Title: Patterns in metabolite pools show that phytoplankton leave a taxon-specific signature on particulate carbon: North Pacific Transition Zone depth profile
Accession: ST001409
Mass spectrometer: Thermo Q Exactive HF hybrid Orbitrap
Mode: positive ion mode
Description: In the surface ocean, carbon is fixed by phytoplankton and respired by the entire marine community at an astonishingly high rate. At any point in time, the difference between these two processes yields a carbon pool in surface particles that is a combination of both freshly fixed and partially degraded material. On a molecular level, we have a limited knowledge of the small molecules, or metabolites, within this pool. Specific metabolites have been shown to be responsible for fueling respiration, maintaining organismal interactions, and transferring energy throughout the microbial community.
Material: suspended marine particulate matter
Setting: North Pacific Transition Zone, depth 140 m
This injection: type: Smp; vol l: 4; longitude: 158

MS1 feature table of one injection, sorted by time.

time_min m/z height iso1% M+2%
1.94 318.170 3.5e4 - -
1.94 122.547 3.2e4 - -
1.96 277.890 2.3e5 - -
1.96 399.911 1.5e5 - -
1.96 397.912 1.5e5 - -
1.96 281.888 9.4e4 - -
1.96 262.144 8.3e4 - -
1.96 149.931 4.6e4 - -
1.96 147.931 4.4e4 - -
1.97 368.822 6.2e4 - -
1.97 488.844 5.5e4 - -
1.97 253.148 5.0e4 - -
1.97 486.844 4.0e4 - -
1.99 148.106 4.2e4 - -
2.00 305.243 1.1e5 - -
2.00 146.063 9.0e4 - -
2.00 198.185 8.4e4 - -
2.00 289.248 4.6e4 - -
2.00 177.077 3.8e4 - -
2.00 167.101 3.8e4 - -
2.00 152.118 3.5e4 - -
2.00 657.255 3.4e4 - -
2.02 143.107 1.1e5 - -
2.02 192.159 9.8e4 - -
2.02 125.096 4.6e4 - -
2.03 185.117 6.9e4 - -
2.03 301.115 5.0e4 - -
2.03 121.101 3.4e4 - -
2.03 299.161 3.4e4 - -
2.05 418.264 5.9e4 - -
2.06 123.092 1.6e5 - -
2.06 180.102 1.6e5 - -
2.06 134.063 1.4e5 - -
2.06 167.107 1.3e5 - -
2.06 128.107 5.4e4 - -
2.06 315.158 4.2e4 - -
2.09 374.239 6.4e4 - -
2.09 467.134 3.8e4 - -
2.09 106.053 3.4e4 - -
2.09 177.102 3.3e4 - -
